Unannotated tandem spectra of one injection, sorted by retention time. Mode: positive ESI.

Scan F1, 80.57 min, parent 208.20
<mz_array>73.063 82.089 139.179 149.017 167.118 168.076 180.218 191.187</mz_array>
<intensity_array>12 6 61 55 100 25 72 34</intensity_array>

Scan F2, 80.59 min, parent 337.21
<mz_array>123.132 134.168 136.990 161.171 195.127 211.251 225.282 233.248 235.254 259.192 273.280 277.276 278.858 291.240 293.842 295.081 305.254 310.276 319.277 320.317 321.279 323.989</mz_array>
<intensity_array>8 7 4 7 9 6 6 4 5 8 8 16 16 5 5 10 5 6 100 41 3 4</intensity_array>

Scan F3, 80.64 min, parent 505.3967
<mz_array>125.129 151.072 248.304 263.177 279.265 329.245 388.271 405.467 406.355 427.490 429.311 433.090 445.267 447.284 459.270 469.552 473.251 476.296 487.362 488.257 489.096 497.408</mz_array>
<intensity_array>9 19 4 8 6 7 4 7 5 6 8 5 5 25 11 13 6 5 100 40 8 23</intensity_array>

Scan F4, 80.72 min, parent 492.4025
<mz_array>242.304 270.248 299.349 321.184 323.027 334.237 337.296 351.428 367.406 380.289 393.194 409.390 418.349 434.070 435.358 436.322 447.414 456.460 474.474 475.254 476.431 484.099</mz_array>
<intensity_array>12 18 10 18 10 10 11 9 21 16 11 15 14 52 12 14 79 11 45 100 10 35</intensity_array>

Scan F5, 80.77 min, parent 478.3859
<mz_array>102.127 102.968 103.131 111.031 114.916 153.856 167.993 232.191 237.777 263.898 304.902 322.913 360.836 386.144 418.960 419.850 422.826</mz_array>
<intensity_array>13 4 4 3 4 3 23 3 4 9 25 21 38 4 4 100 4</intensity_array>

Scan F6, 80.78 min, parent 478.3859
<mz_array>168.074 207.123 209.155 240.021 261.285 263.246 319.016 325.020 338.341 341.154 365.012 377.137 418.387 419.439 420.220 421.232 437.127 446.315 457.154 460.324 461.455 462.397</mz_array>
<intensity_array>30 6 13 7 6 8 7 8 10 14 6 9 10 16 25 9 16 12 13 100 32 19</intensity_array>

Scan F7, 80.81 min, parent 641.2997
<mz_array>267.332 269.286 340.065 343.289 394.322 451.393 480.533 524.616 583.787 604.513 606.656 620.377 621.181 623.570 624.448 633.531</mz_array>
<intensity_array>54 2 20 3 2 4 3 9 3 3 2 2 4 25 100 3</intensity_array>

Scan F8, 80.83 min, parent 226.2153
<mz_array>58.034 95.106 96.020 124.027 136.123 142.117 154.190 155.191 163.040 164.211 166.078 168.147 184.111 184.974 186.001 197.192</mz_array>
<intensity_array>26 11 4 4 5 2 13 11 4 29 100 38 12 32 11 7</intensity_array>

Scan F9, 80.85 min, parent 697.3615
<mz_array>311.383 323.344 339.972 425.452 441.302 451.541 507.277 551.635 552.604 566.694 580.736 599.559 609.483 611.426 634.720 637.371 653.543 661.525 663.085 678.781 679.823 680.467</mz_array>
<intensity_array>6 100 24 5 3 3 3 4 4 4 22 4 5 4 5 5 4 5 5 10 31 64</intensity_array>

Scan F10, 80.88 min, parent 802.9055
<mz_array>802.613 802.907 803.137 803.201 803.270 803.339</mz_array>
<intensity_array>1 100 1 1 1 1</intensity_array>

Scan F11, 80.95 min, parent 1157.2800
<mz_array>392.004 543.256 545.437 550.527 582.603 609.719 639.715 654.605 705.793 717.997 784.237 893.933 978.277 986.100 995.035 1096.057 1117.432 1118.116 1121.122 1139.328 1140.221 1157.278</mz_array>
<intensity_array>2 5 3 3 6 4 3 7 4 2 4 4 7 7 4 5 3 7 11 3 11 100</intensity_array>

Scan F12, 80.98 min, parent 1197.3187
<mz_array>253.316 267.167 439.017 574.393 705.767 831.596 867.688 941.160 1025.200 1121.031 1124.547 1127.358 1157.456 1160.075 1162.593 1167.430 1169.342 1179.348 1180.364 1189.665</mz_array>
<intensity_array>12 15 9 10 5 22 13 11 11 16 54 16 5 11 10 14 17 94 100 4</intensity_array>

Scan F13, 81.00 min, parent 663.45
<mz_array>551.327 607.371 608.056 646.767</mz_array>
<intensity_array>12 100 3 17</intensity_array>

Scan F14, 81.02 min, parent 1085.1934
<mz_array>309.333 340.373 608.559 621.845 746.707 767.651 790.450 832.799 847.089 902.791 910.669 925.757 931.040 980.416 1000.801 1003.540 1010.702 1025.307 1053.145 1065.298 1067.201 1068.247</mz_array>
<intensity_array>15 4 8 6 4 5 6 4 4 7 6 5 5 5 7 9 5 9 17 8 52 100</intensity_array>

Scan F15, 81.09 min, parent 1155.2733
<mz_array>251.252 310.387 356.405 366.913 420.950 561.360 579.441 796.678 832.786 892.140 954.030 973.303 1020.968 1033.215 1048.128 1067.484 1073.072 1095.230 1106.308 1136.645 1137.709 1138.485</mz_array>
<intensity_array>7 9 28 14 9 8 6 4 6 10 6 9 7 20 5 8 6 15 5 14 100 36</intensity_array>

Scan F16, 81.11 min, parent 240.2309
<mz_array>58.993 72.047 123.166 128.143 134.082 152.176 169.210 177.004 178.187 179.144 180.233 181.075 181.987 183.107 194.180 195.249 199.113 206.173 208.791 222.251 223.188 224.242</mz_array>
<intensity_array>4 33 9 6 6 15 13 5 4 8 96 89 100 13 90 13 12 10 6 47 49 4</intensity_array>

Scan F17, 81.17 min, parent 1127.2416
<mz_array>292.274 298.327 301.348 475.512 505.775 521.857 792.767 871.102 885.663 955.818 979.280 1035.008 1049.208 1055.263 1071.795 1089.231 1090.935 1092.351 1098.050 1109.360 1110.221 1110.983</mz_array>
<intensity_array>3 3 3 10 4 4 4 4 3 5 5 4 4 5 5 4 4 5 7 36 100 6</intensity_array>

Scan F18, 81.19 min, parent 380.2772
<mz_array>190.220 193.107 225.068 266.047 268.240 269.132 277.201 278.259 281.271 291.262 295.083 321.209 322.118 324.093 334.389 337.096 344.013 344.934 350.763 362.255 363.224 364.254</mz_array>
<intensity_array>5 4 5 8 22 19 8 4 10 11 8 54 14 4 13 8 6 10 21 100 47 4</intensity_array>

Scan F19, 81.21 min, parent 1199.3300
<mz_array>287.317 356.293 499.331 566.790 634.591 647.685 742.030 883.664 885.664 909.648 1032.871 1081.637 1119.765 1128.302 1137.457 1139.518 1140.306 1152.260 1160.581 1180.300 1181.588 1182.491</mz_array>
<intensity_array>18 34 14 18 11 20 15 11 13 15 26 19 21 20 18 25 18 22 14 21 100 74</intensity_array>

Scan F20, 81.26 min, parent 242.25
<mz_array>106.113 123.103 145.081 152.188 156.130 156.813 179.030 181.987 183.086 184.175 197.194 200.139 207.156 224.194 225.144</mz_array>
<intensity_array>2 3 2 3 4 4 2 84 29 100 4 4 3 6 20</intensity_array>

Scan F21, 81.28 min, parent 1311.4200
<mz_array>395.310 553.482 694.825 810.920 898.099 1016.419 1027.969 1051.266 1103.109 1122.224 1198.017 1208.555 1251.217 1252.678 1254.982 1258.583 1265.653 1268.185 1276.660 1293.580 1294.618 1311.433</mz_array>
<intensity_array>6 3 3 5 5 3 3 4 3 4 4 3 4 3 6 4 5 4 6 30 100 95</intensity_array>

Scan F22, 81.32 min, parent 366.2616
<mz_array>149.170 196.169 198.963 209.171 217.129 240.237 279.348 282.300 297.195 301.334 306.124 307.201 308.918 321.105 322.238 324.107 331.363 336.353 340.124 348.416 349.379 350.099</mz_array>
<intensity_array>5 5 4 4 14 23 9 17 7 6 14 4 100 4 28 20 10 6 30 70 71 6</intensity_array>

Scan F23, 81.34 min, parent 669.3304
<mz_array>283.333 295.350 339.045 340.069 538.611 550.835 552.867 557.759 608.455 650.045 650.931 652.228</mz_array>
<intensity_array>5 64 3 22 2 2 22 3 2 5 7 100</intensity_array>

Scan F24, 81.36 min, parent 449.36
<mz_array>85.044 86.097 99.126 101.117 141.118 142.129 149.023 289.068 290.135 291.215 307.346 308.285 309.185 351.244 371.238 390.062 391.116 393.352 430.788 431.448 432.408 433.101</mz_array>
<intensity_array>39 16 30 4 96 73 8 40 98 100 17 28 56 6 8 3 3 5 4 15 6 4</intensity_array>

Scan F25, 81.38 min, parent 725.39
<mz_array>333.385 339.973 351.411 364.141 365.359 377.756 540.506 583.315 590.844 594.848 605.771 608.785 627.614 664.055 666.604 667.328 682.174 683.580 707.005 708.087 708.908 717.125</mz_array>
<intensity_array>27 28 94 37 37 5 5 4 5 4 5 100 10 5 39 9 7 5 18 56 5 5</intensity_array>

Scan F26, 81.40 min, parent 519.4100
<mz_array>195.075 235.186 263.263 281.342 291.280 381.663 386.416 407.232 435.185 445.395 459.346 461.365 462.383 477.352 484.123 490.681 491.359 501.546 502.567 503.359 510.124 511.309</mz_array>
<intensity_array>15 11 9 10 9 11 13 13 9 11 20 17 13 19 9 11 12 100 54 32 15 9</intensity_array>

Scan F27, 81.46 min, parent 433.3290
<mz_array>99.092 127.121 141.103 148.996 213.092 275.099 287.087 289.125 293.203 307.227 320.942 323.025 375.295 415.476 416.229</mz_array>
<intensity_array>18 71 70 22 2 100 2 88 30 23 7 4 4 6 3</intensity_array>

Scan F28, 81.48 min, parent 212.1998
<mz_array>97.030 108.033 127.085 137.176 153.177 154.085 155.844 165.182 166.139 167.183 179.213 187.992 194.247 195.237</mz_array>
<intensity_array>12 7 18 14 15 27 3 13 54 20 50 4 80 100</intensity_array>

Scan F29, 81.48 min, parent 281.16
<mz_array>108.942 123.117 149.023 150.026 151.028 192.209 207.149 241.986 281.156</mz_array>
<intensity_array>14 15 86 95 100 15 14 14 33</intensity_array>

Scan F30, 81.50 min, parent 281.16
<mz_array>148.985 150.116 151.079 205.167 206.094 207.083 263.183 264.182</mz_array>
<intensity_array>8 8 14 21 35 100 14 6</intensity_array>

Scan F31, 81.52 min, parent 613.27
<mz_array>239.284 264.312 299.802 301.256 340.095 356.137 357.116 358.016 375.212 469.688 474.355 491.334 497.100 509.531 538.120 550.831 553.395 557.526 577.822 578.671 595.649 596.329</mz_array>
<intensity_array>37 9 4 5 26 6 17 4 4 3 3 4 3 3 5 4 5 3 4 4 57 100</intensity_array>

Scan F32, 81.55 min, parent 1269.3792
<mz_array>1253.468 1254.235</mz_array>
<intensity_array>100 4</intensity_array>

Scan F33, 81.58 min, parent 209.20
<mz_array>139.149 149.020 167.057 168.077 191.029</mz_array>
<intensity_array>9 100 42 2 85</intensity_array>

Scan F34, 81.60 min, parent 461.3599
<mz_array>83.077 85.084 97.129 99.092 113.126 141.093 149.037 155.122 167.076 286.904 287.761 289.096 289.798 303.092 307.236 321.104 401.230 403.180 443.397 444.181</mz_array>
<intensity_array>8 38 4 45 5 83 8 68 3 2 3 100 2 88 45 28 2 3 6 3</intensity_array>

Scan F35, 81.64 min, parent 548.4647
<mz_array>179.137 296.168 301.076 313.373 380.214 392.272 397.310 407.440 423.397 437.141 452.324 460.834 463.401 475.353 488.265 489.523 490.394 491.743 512.981 530.458 531.427 539.269</mz_array>
<intensity_array>7 8 9 5 8 6 5 8 6 10 9 10 6 6 12 14 77 10 5 100 61 8</intensity_array>

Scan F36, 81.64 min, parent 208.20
<mz_array>100.111 182.189</mz_array>
<intensity_array>99 100</intensity_array>

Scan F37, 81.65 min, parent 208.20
<mz_array>149.041 152.892 166.114 166.943 168.132 182.168 190.082 191.058</mz_array>
<intensity_array>97 7 15 46 3 100 18 52</intensity_array>

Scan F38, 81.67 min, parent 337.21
<mz_array>70.900 129.126 138.143 156.173 175.217 179.101 195.153 209.835 213.192 218.145 225.275 237.263 238.297 265.279 275.265 277.256 279.239 280.066 294.016 295.362 302.152 303.258</mz_array>
<intensity_array>15 31 28 18 31 29 13 24 23 13 28 14 51 33 25 13 100 16 15 69 15 18</intensity_array>

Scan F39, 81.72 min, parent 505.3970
<mz_array>235.294 240.944 266.266 275.203 320.249 325.344 332.130 335.222 361.390 375.376 393.371 420.008 429.240 447.145 448.888 450.317 461.564 462.995 478.481 487.554 488.584 497.233</mz_array>
<intensity_array>14 13 19 15 13 15 24 16 14 21 22 13 14 31 16 18 14 13 28 100 25 69</intensity_array>

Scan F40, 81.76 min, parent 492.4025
<mz_array>155.134 168.031 224.094 270.272 271.023 323.276 324.213 325.227 358.270 378.248 380.418 381.174 404.840 432.374 433.141 434.220 447.444 462.479 474.527 475.337 476.414 483.905</mz_array>
<intensity_array>7 8 13 6 7 8 8 12 8 12 9 5 9 10 6 24 100 11 26 31 15 13</intensity_array>

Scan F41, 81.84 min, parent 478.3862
<mz_array>102.127 167.992 263.898 283.801 283.823 304.903 322.913 360.837 417.659 418.850 419.850 422.911 436.816</mz_array>
<intensity_array>5 19 6 3 3 25 22 35 4 5 100 4 3</intensity_array>

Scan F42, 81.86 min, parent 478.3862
<mz_array>167.908 194.012 293.153 330.263 356.214 376.415 392.395 404.259 405.104 418.683 420.111 422.903 425.434 433.355 434.399 437.129 442.349 446.474 447.456 460.310 461.346 472.233</mz_array>
<intensity_array>11 8 8 9 10 14 12 10 16 12 31 7 8 8 18 10 14 13 9 100 61 11</intensity_array>

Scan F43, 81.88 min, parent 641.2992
<mz_array>249.237 267.241 339.944 482.448 524.574 567.297 583.380 597.670 622.827 623.620 624.334</mz_array>
<intensity_array>3 57 26 2 9 3 5 2 14 30 100</intensity_array>

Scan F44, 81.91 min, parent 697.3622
<mz_array>305.333 311.307 312.279 323.292 340.002 432.024 452.407 467.268 478.683 552.726 573.581 577.392 580.601 591.546 626.451 636.480 638.716 639.531 662.364 677.486 678.820 680.135</mz_array>
<intensity_array>19 4 3 99 22 3 3 3 2 8 4 4 21 3 3 3 5 11 3 3 20 100</intensity_array>

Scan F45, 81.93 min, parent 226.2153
<mz_array>86.948 100.128 128.166 140.137 141.144 150.107 152.179 164.071 166.127 167.197 168.214 169.146 180.176 181.005 184.154 185.073 186.099 191.179 208.177 209.233</mz_array>
<intensity_array>2 69 3 4 17 8 11 14 96 18 10 29 100 2 7 35 4 4 93 57</intensity_array>

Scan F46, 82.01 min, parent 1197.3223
<mz_array>239.152 300.295 356.110 405.839 531.440 559.581 595.368 776.659 790.005 814.210 831.516 1055.001 1096.740 1121.272 1135.029 1137.194 1150.936 1160.461 1161.185 1161.896 1179.451 1180.369</mz_array>
<intensity_array>12 11 12 19 17 18 24 13 29 34 25 26 11 23 13 11 32 30 18 11 16 100</intensity_array>

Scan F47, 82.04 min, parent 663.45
<mz_array>439.201 495.263 551.326 607.388 663.450</mz_array>
<intensity_array>5 75 100 45 8</intensity_array>

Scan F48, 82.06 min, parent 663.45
<mz_array>551.408 607.460 608.176 646.839</mz_array>
<intensity_array>17 100 2 8</intensity_array>

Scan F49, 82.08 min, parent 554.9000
<mz_array>267.126 270.298 281.289 290.981 313.171 353.258 354.377 367.310 390.206 470.353 494.486 495.406 496.299 497.367 509.539 535.445 536.779 537.883 538.559 547.137</mz_array>
<intensity_array>3 7 4 4 4 4 4 3 4 6 5 4 3 5 4 3 44 100 5 5</intensity_array>

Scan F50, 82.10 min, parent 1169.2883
<mz_array>300.347 749.594 775.509 922.788 951.774 1024.193 1035.833 1050.183 1099.152 1109.177 1125.383 1134.722 1139.517 1151.002 1152.203</mz_array>
<intensity_array>16 16 9 8 46 24 19 36 21 34 7 16 14 19 100</intensity_array>

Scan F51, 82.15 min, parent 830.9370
<mz_array>184.073 830.938</mz_array>
<intensity_array>1 100</intensity_array>

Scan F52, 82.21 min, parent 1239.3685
<mz_array>279.321 478.419 547.088 641.630 670.457 960.976 984.601 986.220 1018.889 1056.308 1058.828 1107.267 1149.886 1187.534 1222.301 1223.305 1224.525 1232.086</mz_array>
<intensity_array>4 5 7 14 7 8 4 8 6 13 31 9 17 6 100 60 5 11</intensity_array>

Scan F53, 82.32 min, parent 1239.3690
<mz_array>351.072 431.680 475.987 541.789 651.326 697.437 736.530 940.155 953.577 978.365 984.454 1048.338 1115.477 1154.821 1183.410 1189.376 1202.446 1203.421 1207.209 1221.807 1222.579 1224.119</mz_array>
<intensity_array>12 17 6 16 19 13 20 26 17 21 24 13 7 22 9 8 19 10 9 100 44 7</intensity_array>

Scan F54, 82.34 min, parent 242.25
<mz_array>84.088 101.110 143.175 150.098 156.082 169.187 179.065 180.976 182.018 183.082 184.181 196.231 200.006 213.190 225.152</mz_array>
<intensity_array>2 40 44 2 14 2 3 5 72 16 100 24 14 2 25</intensity_array>

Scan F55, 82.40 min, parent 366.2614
<mz_array>88.031 106.055 135.114 149.109 175.178 205.238 269.953 293.040 296.688 308.182 309.001 310.276 311.277 321.368 322.366 324.888 330.195 331.375 337.741 340.135 348.309 349.387</mz_array>
<intensity_array>10 9 26 12 13 6 9 9 9 29 60 10 10 9 35 10 9 14 11 20 39 100</intensity_array>

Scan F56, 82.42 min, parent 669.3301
<mz_array>283.270 295.314 311.310 312.280 340.023 552.610 606.847 609.814 651.215 652.287</mz_array>
<intensity_array>6 59 5 4 18 20 2 2 14 100</intensity_array>

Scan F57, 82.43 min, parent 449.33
<mz_array>141.129 142.107 143.181 149.155 149.947 151.103 288.013 289.160 290.193 291.181 295.062 308.332 309.326 323.193 331.327 347.361 373.324 378.299 391.318 431.498 432.414 439.758</mz_array>
<intensity_array>69 84 18 9 5 3 3 27 100 70 2 20 36 5 3 4 2 4 6 24 8 3</intensity_array>

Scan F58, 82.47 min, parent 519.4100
<mz_array>123.099 195.163 255.004 281.218 290.061 291.332 313.154 361.284 403.308 411.050 431.285 445.431 457.369 459.463 461.416 462.288 474.812 475.446 477.485 492.455 501.420 502.377</mz_array>
<intensity_array>6 10 7 6 7 7 7 8 7 11 8 7 6 12 13 10 9 9 16 17 100 27</intensity_array>

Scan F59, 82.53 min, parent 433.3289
<mz_array>85.119 99.088 127.132 141.132 148.958 167.048 275.093 289.188 293.175 307.245 321.009 322.781 373.414 375.190 415.366 416.369</mz_array>
<intensity_array>52 16 78 70 16 3 100 95 34 27 8 7 3 6 3 5</intensity_array>

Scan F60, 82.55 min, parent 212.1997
<mz_array>57.989 72.072 86.119 115.987 123.165 136.141 139.184 141.170 150.125 151.118 152.096 153.013 169.979 178.197 180.159 183.183 184.144 189.104 196.036</mz_array>
<intensity_array>35 100 50 6 26 11 7 88 2 4 58 31 6 3 9 7 9 2 3</intensity_array>

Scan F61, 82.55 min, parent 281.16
<mz_array>108.107 118.129 149.023 150.026 151.027 178.936 192.194 204.884 241.985 281.156</mz_array>
<intensity_array>10 9 60 100 83 11 11 9 13 19</intensity_array>

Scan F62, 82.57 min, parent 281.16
<mz_array>126.110 149.080 150.070 151.072 205.086 206.179 207.086 221.109 245.304 246.150 263.250 264.223</mz_array>
<intensity_array>2 5 14 12 28 43 100 4 6 4 10 7</intensity_array>

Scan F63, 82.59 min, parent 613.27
<mz_array>139.131 239.260 264.286 283.352 339.980 356.078 357.056 358.110 496.434 510.071 512.371 514.485 537.666 553.365 555.428 571.478 594.610 595.646 596.401 600.767 602.171 604.244</mz_array>
<intensity_array>4 31 6 5 18 5 6 17 5 3 4 4 4 9 4 4 14 51 100 3 5 5</intensity_array>

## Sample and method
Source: Homo sapiens
MS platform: LTQ Orbitrap Velos
This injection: method: lipidomics, positive mode, HSS T3 column, LTQ Orbitrap Velos; time: 0 h; material: primary human microvascular endothelial cells; treatment: mock infection; extract: MPLEx chloroform phase (lipids)
Title: Primary human microvascular endothelial cells lipidome response to an icMERS (GNPS)
Keywords: omics, lipidomics, MERS-CoV
MassIVE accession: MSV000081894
